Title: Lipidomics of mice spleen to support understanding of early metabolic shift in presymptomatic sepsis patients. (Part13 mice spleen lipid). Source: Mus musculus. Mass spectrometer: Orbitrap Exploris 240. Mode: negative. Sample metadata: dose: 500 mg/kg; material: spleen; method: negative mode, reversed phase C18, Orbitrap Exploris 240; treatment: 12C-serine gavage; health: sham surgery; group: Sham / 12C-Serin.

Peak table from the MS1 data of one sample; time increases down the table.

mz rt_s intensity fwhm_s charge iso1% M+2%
201.071 852 3.7e5 4 - - -
730.179 852 3.5e5 3 1 62 -
1316.197 852 3.4e5 5 - - -
1353.192 853 2.1e6 18 - - -
298.047 853 2.0e6 3 - - -
203.087 853 1.6e6 4 - - -
1321.536 853 1.5e6 3 1 112 -
1347.324 853 1.5e6 4 1 120 -
951.233 853 1.3e6 3 1 83 62
299.044 853 1.3e6 3 - - -
1358.187 853 1.0e6 16 1 52 -
1428.117 853 9.4e5 24 1 125 99
203.074 853 7.9e5 3 - - -
1421.241 853 6.8e5 6 1 82 -
1040.217 853 6.3e5 5 - - -
671.099 853 6.0e5 4 - - -
951.161 853 6.0e5 5 - - -
1473.121 853 5.6e5 4 1 126 -
1435.317 853 5.4e5 4 - - -
878.141 853 5.0e5 11 - - -
1376.247 853 4.9e5 4 1 79 46
330.838 853 4.9e5 3 - - -
803.196 853 4.7e5 5 - - -
1437.309 853 4.5e5 3 - - -
330.588 853 4.3e5 3 - - -
877.215 853 4.3e5 5 - - -
729.178 853 4.2e5 5 - - -
331.087 853 4.1e5 3 - - -
787.073 853 4.1e5 4 - - -
804.197 853 3.9e5 5 - - -
330.338 853 3.8e5 3 - - -
805.195 853 3.7e5 5 - - -
330.577 853 3.7e5 3 - - -
435.082 853 3.6e5 8 - - -
879.214 853 3.4e5 4 - - -
1419.236 853 3.2e5 5 - - -
1443.182 853 3.0e5 5 - - -
1433.123 853 2.9e5 11 - - -
728.108 853 2.7e5 9 - - -
1208.069 853 2.5e5 10 - - -
445.085 854 1.8e6 4 1 38 28
1402.183 854 1.2e6 6 - - -
1404.185 854 1.1e6 7 - - -
1325.110 854 8.8e5 5 1 60 -
288.936 854 5.3e5 5 - - -
1355.304 854 4.9e5 8 1 104 -
950.164 854 4.6e5 10 - - -
1449.209 854 4.5e5 3 1 82 -
1266.139 854 3.1e5 11 1 109 -
1429.316 854 2.6e5 7 - - -
1489.086 854 2.4e5 11 - - -
1337.267 854 1.7e6 5 - - -
1129.263 854 1.3e6 5 1 105 99
927.677 854 7.3e5 5 - - -
507.121 854 7.2e5 8 1 45 -
995.665 854 4.7e5 3 - - -
463.114 854 4.3e5 6 - - -
818.158 854 3.7e5 9 1 81 -
727.107 854 3.5e5 9 - - -
1375.251 854 3.3e5 7 - - -
1206.069 854 2.8e5 10 - - -
612.134 854 2.8e5 3 - - -
1328.199 855 5.6e5 17 - - -
1420.242 855 5.6e5 7 - - -
817.157 855 3.9e5 10 - - -
1453.262 855 3.4e5 6 - - -
1176.285 855 2.3e5 6 - - -
1383.207 855 2.1e5 6 - - -
1410.215 855 6.5e5 5 1 133 -
1353.315 855 5.0e5 7 1 81 -
1243.243 855 4.1e5 10 1 86 72
1444.250 856 7.9e5 6 1 103 88
1443.248 856 5.1e5 4 - - -
1287.190 856 4.5e5 11 1 62 46
1366.208 856 3.2e5 10 - - -
685.543 856 2.4e5 3 - - -
1285.194 857 8.0e5 11 - - -
1326.202 857 6.4e5 12 - - -
1473.344 857 2.2e5 3 - - -
1356.190 857 2.2e6 18 1 74 -
893.155 857 1.9e6 7 1 87 78
803.105 857 7.6e5 8 1 79 76
1143.207 857 7.2e5 4 1 114 -
1325.203 857 4.7e5 8 - - -
1419.152 857 3.0e5 10 - - -
1257.288 858 1.2e6 4 1 97 108
1277.211 858 5.2e5 5 1 101 69
1031.157 858 4.2e5 7 - - -
1284.099 858 2.6e5 5 - - -
297.153 858 2.5e5 81 - - -
672.100 858 2.4e5 5 - - -
1207.071 858 2.2e5 7 - - -
1258.150 859 3.8e5 5 1 108 93
1185.325 859 3.7e5 3 1 101 92
1276.213 859 3.5e5 5 - - -
1405.120 859 3.1e5 6 1 109 94
1481.142 859 3.0e5 10 1 132 -
1320.259 859 2.7e5 8 - - -
1257.150 859 2.5e5 3 - - -
1241.236 859 2.1e5 9 1 120 -
1270.176 859 3.8e5 3 - - -
1272.175 859 2.1e5 3 - - -
1307.276 861 6.1e5 5 1 119 -
206.973 862 7.9e5 12 - - -
1343.161 862 5.4e5 11 - - -
1355.287 862 3.0e5 12 - - -
709.610 863 2.1e6 3 1 49 11
760.607 863 7.7e5 3 1 57 -
1384.278 863 3.8e5 4 1 111 101
705.597 863 3.7e5 3 1 48 -
771.479 863 2.6e5 3 - - -
791.536 863 2.4e5 3 1 56 -
1421.173 863 8.1e5 12 1 115 -
235.926 863 3.7e5 12 - - -
1280.281 863 3.3e5 10 1 117 75
781.508 863 2.5e5 3 - - -
1345.161 864 9.5e5 8 1 95 65
1372.162 864 6.7e5 25 1 66 44
1344.163 864 6.4e5 12 - - -
846.659 865 9.6e5 4 1 54 42
924.675 865 7.6e5 4 1 63 20
656.575 865 6.0e5 4 1 47 35
1357.281 865 4.9e5 10 1 69 55
1435.217 865 4.2e5 8 - - -
873.676 865 3.5e5 3 - - -
1437.213 865 2.9e5 8 1 73 -
1225.226 865 6.6e5 5 1 96 61
1302.243 865 5.7e5 5 1 105 87
1223.226 865 3.9e5 6 1 111 -
1477.207 866 7.5e5 9 - - -
875.145 866 7.2e5 6 - - -
876.146 866 6.6e5 5 - - -
877.145 866 5.9e5 4 - - -
1264.140 866 5.8e5 6 1 77 57
1194.230 866 4.6e5 6 1 44 -
1479.205 866 4.4e5 8 1 84 -
953.233 866 4.3e5 5 1 58 -
1083.150 866 2.6e5 5 1 104 -
1099.272 867 2.3e6 3 1 107 105
1463.333 867 2.3e6 5 1 130 -
966.195 867 1.7e6 5 1 83 48
965.194 867 1.6e6 5 - - -
1173.289 867 1.3e6 3 1 93 89
298.047 867 1.3e6 3 - - -
1421.347 867 1.2e6 3 1 110 -
1025.249 867 9.2e5 3 1 77 75
1395.573 867 8.9e5 3 1 139 -
1409.328 867 8.3e5 4 1 127 -
299.044 867 7.8e5 3 - - -
1395.122 867 7.6e5 3 1 133 -
877.215 867 6.7e5 5 1 70 67
951.232 867 5.7e5 4 - - -
1408.324 867 5.7e5 5 - - -
803.197 867 5.3e5 4 - - -
804.196 867 4.7e5 4 1 64 40
1404.228 867 4.4e5 6 1 53 -
1432.112 867 4.4e5 6 - - -
349.343 867 3.8e5 3 - - -
349.592 867 3.7e5 3 - - -
1360.182 867 3.7e5 5 - - -
446.905 867 3.6e5 40 - - -
226.966 867 3.5e5 5 - - -
1279.280 867 3.2e5 10 - - -
1250.309 867 3.0e5 6 - - -
582.881 867 2.8e5 5 - - -
1325.107 867 2.6e5 4 - - -
790.144 867 2.5e5 5 - - -
348.843 867 2.2e5 3 - - -
1457.202 868 1.6e6 23 1 129 -
1367.152 868 1.4e6 8 1 130 -
203.087 868 1.2e6 5 - - -
242.943 868 8.7e5 79 - - -
1299.221 868 4.9e5 12 - - -
203.074 868 4.5e5 5 - - -
452.922 868 4.2e5 3 - - -
1283.094 868 4.2e5 5 - - -
1192.098 868 3.9e5 5 - - -
1430.330 868 3.6e5 5 1 88 -
349.093 868 3.4e5 3 - - -
440.888 868 3.0e5 8 - - -
201.071 868 3.0e5 5 - - -
1241.141 868 2.5e5 6 - - -
362.940 868 2.2e5 6 - - -
1342.264 868 8.9e5 6 - - -
1495.268 868 3.2e5 5 1 78 -
1471.302 869 4.5e5 2 - - -
1428.334 869 2.8e5 7 - - -
1012.126 869 2.5e5 2 - - -
1344.261 869 2.2e5 6 - - -
1476.211 870 8.4e5 9 - - -
1478.207 870 6.3e5 8 - - -
1486.230 870 6.9e5 5 1 73 61
1475.213 870 5.2e5 9 - - -
1484.235 870 3.7e5 7 1 97 -
1326.322 870 2.2e5 3 - - -
1347.161 871 4.0e5 7 1 72 -
1438.211 871 2.6e5 10 - - -
1306.206 872 2.5e5 5 - - -
1285.194 872 1.6e6 7 1 82 72
1361.208 872 1.2e6 7 1 105 -
1384.111 872 3.7e5 4 1 72 -
1382.109 872 2.2e5 3 1 115 -
1283.194 873 9.8e5 10 1 121 -
1313.204 873 8.3e5 7 - - -
1377.246 874 2.8e5 10 1 63 -
684.607 874 2.3e5 3 1 67 -
694.635 874 7.9e5 4 1 45 -
1162.165 875 1.7e6 7 1 50 -
1315.207 875 3.6e5 9 1 75 62
1331.306 876 8.7e5 5 1 115 -
1118.211 876 4.7e5 7 - - -
1386.286 876 3.5e5 7 1 65 -
1259.344 876 3.0e5 3 1 117 103
1090.126 876 2.9e5 8 1 44 -
1360.267 876 2.5e5 3 - - -
1025.162 876 1.1e6 8 1 99 -
1342.198 876 6.2e5 4 - - -
1343.184 876 5.6e5 6 1 105 -
1382.305 876 5.1e5 3 - - -
1332.169 876 3.7e5 5 1 96 93
1381.309 876 3.5e5 3 - - -
1425.341 876 3.3e5 4 1 139 -
1330.172 876 2.4e5 5 1 113 -
1383.297 877 7.7e5 5 1 79 -
1028.161 877 7.2e5 10 1 55 -
1350.233 877 3.6e5 5 1 113 -
1224.229 878 7.4e5 6 1 109 97
1301.243 878 6.1e5 6 1 111 -
1223.228 878 5.4e5 6 - - -
680.619 879 9.3e5 4 1 46 -
670.591 879 2.8e5 3 2 52 -
378.918 880 6.8e5 59 - - -
310.931 880 6.3e5 53 - - -
1382.220 880 3.4e5 37 - - -
294.953 880 2.2e5 16 - - -
1174.290 881 2.3e6 3 1 93 58
240.059 881 2.2e6 4 1 13 -
241.056 881 1.8e6 4 - - -
387.097 881 1.3e6 4 1 31 19
298.047 881 1.0e6 3 - - -
203.087 881 9.1e5 5 - - -
1483.343 881 7.6e5 4 1 133 86
1470.123 881 6.7e5 4 2 103 -
1247.307 881 6.6e5 3 1 117 -
1099.273 881 6.0e5 4 1 104 94
951.234 881 5.9e5 5 - - -
952.234 881 5.9e5 4 1 83 57
877.214 881 5.9e5 4 1 75 77
299.044 881 5.7e5 4 - - -
1470.564 881 3.9e5 3 1 114 -
1482.344 881 3.9e5 4 - - -
514.893 881 3.9e5 12 - - -
206.997 881 3.3e5 3 - - -
1495.359 881 3.1e5 4 1 138 -
1300.221 881 3.1e5 5 - - -
1027.251 881 3.1e5 5 1 49 -
1474.118 881 2.9e5 5 1 53 -
1026.252 881 2.9e5 5 - - -
1383.206 881 2.8e5 18 - - -
1292.154 881 2.5e5 12 - - -
804.197 881 2.4e5 4 - - -
1387.276 881 2.3e5 5 - - -
367.598 881 2.2e5 3 - - -
576.863 881 2.1e5 11 - - -
1173.289 881 1.9e6 4 - - -
1222.132 881 1.5e6 5 - - -
1224.131 881 4.1e5 4 - - -
789.145 881 3.6e5 6 1 65 54
1379.227 881 3.0e5 41 1 114 -
203.074 881 2.7e5 5 - - -
1263.144 881 2.3e5 5 - - -
1025.252 881 2.3e5 5 - - -
1313.184 882 5.8e5 4 1 47 -
1375.245 885 4.7e5 7 1 92 69
1373.246 885 2.6e5 5 1 125 -
1499.159 885 4.5e5 15 - - -
1451.261 885 4.1e5 7 1 111 -
1314.208 885 2.8e5 8 1 84 -
1433.213 885 2.7e5 22 1 128 -
249.978 886 4.6e5 12 - - -
1435.210 887 5.2e5 8 1 91 82
713.575 887 2.8e5 3 1 31 -
1173.290 889 8.6e5 4 1 112 98
567.088 889 2.5e5 5 1 51 45
1225.227 889 9.3e5 7 1 84 52
1223.227 889 6.8e5 5 1 102 -
1301.245 889 6.7e5 9 1 124 -
1278.302 889 3.3e5 4 1 103 74
1277.299 889 2.3e5 4 - - -
1285.194 890 8.7e5 10 1 68 58
875.145 890 8.3e5 5 1 77 72
1405.326 890 6.2e5 3 1 104 107
1416.226 890 5.7e5 3 1 92 87
1313.207 890 4.4e5 8 - - -
1426.249 890 3.4e5 3 - - -
1415.232 890 3.4e5 3 - - -
1406.198 890 2.4e5 3 1 134 102
1424.250 890 2.3e5 3 1 99 -
1176.179 891 1.1e6 7 - - -
1027.161 891 9.8e5 7 - - -
803.105 891 6.4e5 7 1 74 77
1283.194 891 5.2e5 10 1 117 -
1180.175 891 3.1e5 6 1 45 21
894.155 891 2.6e5 10 - - -
995.077 891 2.6e5 7 - - -
1333.363 891 2.2e5 3 1 108 107
1085.128 891 1.4e6 7 1 100 -
1253.214 891 1.3e6 7 1 46 21
1025.162 891 1.1e6 7 - - -
1088.127 891 8.8e5 7 1 66 27
1178.177 891 7.9e5 7 - - -
1456.320 891 3.1e5 4 1 126 -
1440.193 892 1.2e6 22 1 107 90
997.075 892 2.8e5 7 1 52 32
1373.145 892 2.1e5 5 1 41 -
1248.306 893 9.8e5 3 1 73 54
240.059 893 9.2e5 4 - - -
241.056 893 6.3e5 4 - - -
298.047 893 6.1e5 4 - - -
951.233 893 6.1e5 4 1 81 89
1247.307 893 5.7e5 4 - - -
1025.252 893 5.7e5 4 1 81 82
1487.290 893 5.0e5 8 1 113 -
299.044 893 4.5e5 4 - - -
1321.328 893 3.2e5 4 1 117 -
877.213 893 2.8e5 5 1 86 73
387.097 893 2.5e5 5 1 28 -
684.606 894 6.4e5 4 1 51 37
1439.193 895 7.9e5 22 - - -
711.626 895 2.3e5 5 1 53 -
1453.261 897 4.1e5 9 - - -
1455.258 897 2.3e5 8 1 57 -
1373.245 897 2.2e5 9 1 128 -
1163.261 898 2.2e5 4 1 93 -
461.116 898 6.4e5 5 1 38 24
1225.226 898 4.6e5 5 1 77 67
1301.244 898 4.2e5 5 - - -
1304.242 898 3.8e5 5 - - -
1223.228 898 3.1e5 5 1 109 -
1451.262 898 3.0e5 9 - - -
1165.260 898 2.7e5 5 1 79 57
1241.277 898 2.6e5 4 1 118 -
1434.215 898 2.2e5 6 1 122 -
1383.217 899 2.4e5 24 1 53 -
1372.197 900 2.1e5 3 - - -
743.139 904 1.8e6 9 1 66 54
224.027 904 2.2e6 3 1 9 6
297.047 904 1.9e6 3 - - -
225.025 904 1.6e6 3 - - -
1277.301 904 7.4e5 7 1 111 -
240.058 904 5.0e5 4 - - -
1026.253 904 4.3e5 4 1 93 50
1321.329 904 4.2e5 3 1 120 -
1025.252 904 4.1e5 5 - - -
241.056 904 4.0e5 5 - - -
965.194 904 3.6e5 16 1 93 87
298.047 904 3.5e5 3 - - -
696.651 904 2.6e5 4 1 58 -
1396.351 904 2.3e5 5 1 105 91
299.043 904 2.3e5 4 - - -
1099.272 905 3.6e5 4 1 98 89
1471.961 910 5.0e5 7 1 90 -
1421.949 910 8.0e5 5 1 87 40
1443.934 910 2.4e5 4 1 83 -
1469.946 913 6.6e5 4 1 84 -
1427.319 913 2.8e5 11 1 130 -
297.047 915 1.2e6 3 - - -
240.059 915 3.3e5 5 - - -
1397.346 915 3.2e5 3 1 64 48
1099.272 915 2.9e5 4 1 104 85
241.056 915 2.9e5 4 - - -
1174.291 915 2.3e5 5 - - -
313.078 916 1.7e6 5 1 20 13
224.027 916 1.5e6 3 1 9 5
225.025 916 1.0e6 4 - - -
1025.162 916 5.3e5 6 1 100 103
298.046 916 2.2e5 4 - - -
1473.980 917 6.4e5 5 1 79 39
1423.965 924 4.1e5 5 1 80 41
239.060 925 1.8e6 5 - - -
224.027 925 8.6e5 3 1 11 8
297.047 925 7.2e5 4 - - -
225.025 925 6.7e5 3 - - -
313.078 926 1.2e6 4 1 22 13
240.058 926 2.3e5 5 - - -
1449.980 927 1.4e6 5 1 85 42
1471.962 927 3.6e5 5 1 85 -
1475.996 929 5.3e5 5 1 94 49
1470.274 929 3.1e5 16 1 127 107
1469.272 929 2.2e5 36 - - -
297.047 935 4.4e5 4 - - -
224.027 935 4.7e5 3 1 7 -
225.025 935 3.3e5 4 - - -
1451.996 940 5.4e5 5 1 95 43
1478.011 941 2.2e5 6 1 93 38
297.047 943 2.6e5 5 - - -
223.028 944 2.2e6 4 - - -
224.027 944 2.8e5 3 - - -
223.028 952 1.5e6 4 - - -
333.938 1234 2.4e5 132 - - -
